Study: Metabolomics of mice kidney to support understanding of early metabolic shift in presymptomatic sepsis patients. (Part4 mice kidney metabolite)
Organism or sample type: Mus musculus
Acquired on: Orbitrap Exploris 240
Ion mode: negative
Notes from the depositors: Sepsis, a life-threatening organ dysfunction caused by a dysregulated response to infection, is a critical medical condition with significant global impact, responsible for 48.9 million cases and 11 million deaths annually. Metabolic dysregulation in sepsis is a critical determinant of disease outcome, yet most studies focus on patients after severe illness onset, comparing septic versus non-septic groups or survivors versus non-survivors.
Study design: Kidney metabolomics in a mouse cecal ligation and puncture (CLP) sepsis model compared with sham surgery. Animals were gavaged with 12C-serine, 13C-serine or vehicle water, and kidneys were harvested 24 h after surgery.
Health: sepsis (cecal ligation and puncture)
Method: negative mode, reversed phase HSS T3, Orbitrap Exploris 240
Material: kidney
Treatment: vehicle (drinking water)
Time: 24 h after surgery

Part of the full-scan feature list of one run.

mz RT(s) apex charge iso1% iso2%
408.002 304 1.2e5 - - -
157.931 304 9.7e4 - - -
825.217 304 7.6e4 - - -
459.996 304 2.4e5 - - -
332.146 304 1.3e5 - - -
415.231 304 1.3e5 - - -
485.944 304 9.6e4 - - -
449.967 304 9.2e4 - - -
391.938 305 3.4e5 1 16 64
484.937 305 1.8e5 - - -
401.967 305 1.7e5 - - -
486.933 305 1.2e5 - - -
429.912 305 6.9e4 - - -
417.163 305 6.8e4 - - -
504.994 305 6.8e4 - - -
272.162 306 2.7e5 - - -
464.227 306 1.5e5 - - -
288.120 306 8.1e4 - - -
386.139 306 7.2e4 - - -
267.099 306 3.3e5 - - -
220.065 306 1.6e5 - - -
282.084 307 2.4e5 - - -
372.189 307 7.6e4 - - -
354.107 308 3.7e5 - - -
330.167 308 2.1e5 - - -
381.126 308 1.9e5 1 16 -
318.131 308 1.9e5 - - -
311.974 308 1.8e5 - - -
332.031 308 1.7e5 - - -
322.003 308 1.7e5 - - -
329.183 308 1.3e5 - - -
356.104 308 1.1e5 - - -
313.971 308 9.6e4 - - -
288.157 308 9.0e4 - - -
492.145 308 4.3e5 - - -
202.072 308 3.6e5 1 13 -
300.042 308 1.9e5 - - -
301.050 308 1.8e5 - - -
291.021 308 1.7e5 - - -
290.013 308 1.6e5 - - -
326.997 308 1.4e5 - - -
428.215 308 1.2e5 - - -
414.034 308 9.9e4 - - -
404.006 308 9.7e4 - - -
348.996 308 9.1e4 - - -
329.983 308 8.8e4 - - -
317.093 308 8.6e4 - - -
328.994 308 7.3e4 - - -
344.052 308 7.0e4 - - -
269.112 308 6.7e4 - - -
237.088 309 1.8e5 - - -
483.221 309 1.2e5 - - -
686.327 309 1.2e5 1 39 -
344.076 310 5.3e5 1 14 -
294.110 310 2.1e5 - - -
203.002 310 1.2e5 - - -
316.152 310 9.8e4 - - -
418.097 310 8.5e4 - - -
359.947 310 4.7e5 1 15 56
531.279 310 2.4e5 1 25 -
369.976 310 2.2e5 - - -
349.075 310 1.4e5 - - -
380.005 310 1.3e5 - - -
360.141 310 8.7e4 - - -
406.173 310 7.4e4 - - -
371.973 310 7.2e4 - - -
274.141 311 1.3e5 - - -
377.940 311 8.4e4 - - -
324.979 311 6.6e4 - - -
182.046 312 4.0e5 - - -
485.284 312 2.7e5 1 34 -
134.865 312 2.2e5 - - -
396.001 312 1.6e5 - - -
385.972 312 1.4e5 - - -
375.944 312 1.3e5 - - -
458.262 312 1.1e5 - - -
343.199 312 1.1e5 - - -
256.955 312 9.2e4 - - -
383.071 312 9.2e4 - - -
288.157 312 7.1e4 - - -
373.173 313 1.6e5 - - -
217.866 313 4.1e5 - - -
127.870 313 3.9e5 - - -
227.894 313 3.2e5 - - -
205.840 313 2.0e5 - - -
197.902 313 1.7e5 - - -
116.929 313 1.5e5 - - -
221.843 313 1.4e5 - - -
195.811 313 9.3e4 - - -
257.819 313 8.8e4 - - -
163.847 313 8.3e4 - - -
123.902 313 8.2e4 - - -
255.822 313 8.2e4 - - -
161.850 313 7.4e4 - - -
553.238 314 4.1e5 1 28 -
308.125 314 2.3e5 - - -
743.348 314 1.2e5 - - -
484.289 314 1.1e5 - - -
322.003 315 5.1e5 - - -
313.971 315 3.4e5 - - -
323.999 315 1.7e5 - - -
287.034 315 1.2e5 - - -
286.026 315 1.1e5 - - -
486.269 315 1.0e5 - - -
275.997 315 9.0e4 - - -
402.113 315 8.3e4 - - -
419.055 315 3.6e5 - - -
429.084 315 2.9e5 - - -
371.071 315 1.8e5 - - -
98.061 315 1.7e5 - - -
322.950 315 1.6e5 1 12 -
186.077 315 1.3e5 - - -
74.025 315 1.1e5 - - -
266.090 315 1.0e5 - - -
821.907 315 8.7e4 2 70 -
224.974 315 7.8e4 - - -
282.979 315 7.8e4 - - -
257.078 315 7.7e4 - - -
558.291 315 7.2e4 - - -
276.945 316 5.3e5 - - -
231.947 316 3.8e5 - - -
267.924 316 3.1e5 - - -
266.916 316 2.9e5 - - -
312.921 316 2.9e5 1 11 57
241.976 316 2.5e5 - - -
281.114 316 2.4e5 1 13 -
304.889 316 2.4e5 - - -
302.893 316 2.3e5 - - -
155.874 316 1.8e5 - - -
269.921 316 1.8e5 - - -
268.913 316 1.8e5 - - -
278.942 316 1.7e5 - - -
276.031 316 1.4e5 - - -
304.026 316 1.4e5 - - -
187.861 316 1.3e5 - - -
324.094 316 1.2e5 - - -
725.846 316 1.2e5 2 74 -
233.944 316 1.1e5 - - -
197.808 316 1.0e5 - - -
373.997 316 9.8e4 - - -
242.984 316 8.8e4 - - -
272.994 316 8.1e4 - - -
302.136 316 7.3e4 - - -
387.906 316 7.3e4 - - -
362.904 316 7.1e4 - - -
306.887 316 7.1e4 - - -
294.943 316 6.8e4 - - -
132.868 317 2.9e5 - - -
157.872 317 1.2e5 - - -
136.863 317 9.9e4 - - -
180.973 317 1.2e5 - - -
227.997 317 1.1e5 - - -
238.858 317 9.2e4 - - -
908.474 317 8.9e4 - - -
462.221 318 4.1e5 - - -
161.046 318 1.3e5 - - -
396.026 318 8.6e4 - - -
377.965 318 7.8e4 - - -
331.178 318 7.7e4 - - -
357.961 319 4.1e5 - - -
344.183 319 3.1e5 - - -
359.958 319 2.8e5 - - -
321.985 319 2.6e5 - - -
332.013 319 1.5e5 - - -
375.968 319 1.1e5 - - -
307.856 319 9.6e4 - - -
385.998 319 8.3e4 - - -
323.982 319 7.6e4 - - -
342.002 319 4.1e5 - - -
520.176 319 3.4e5 - - -
530.205 319 2.4e5 - - -
341.013 319 2.0e5 - - -
315.065 319 1.8e5 - - -
305.036 319 1.4e5 - - -
531.223 319 1.4e5 - - -
343.010 319 1.3e5 - - -
314.057 319 1.0e5 - - -
400.232 319 7.9e4 - - -
177.077 319 7.7e4 - - -
363.011 319 6.7e4 - - -
317.065 320 6.9e4 - - -
397.061 321 3.7e5 1 16 -
407.933 321 1.4e5 - - -
427.991 321 1.2e5 - - -
346.162 321 1.1e5 1 16 -
328.152 321 1.1e5 - - -
382.993 321 9.9e4 - - -
409.930 321 8.7e4 - - -
372.965 321 7.9e4 - - -
417.962 321 7.6e4 - - -
309.109 321 3.6e5 - - -
389.168 321 2.2e5 - - -
233.013 321 2.2e5 - - -
295.094 321 1.9e5 - - -
343.210 321 1.2e5 - - -
275.957 321 1.1e5 - - -
277.083 321 9.0e4 - - -
290.118 321 8.3e4 - - -
373.173 321 8.2e4 - - -
288.145 322 5.0e5 1 15 -
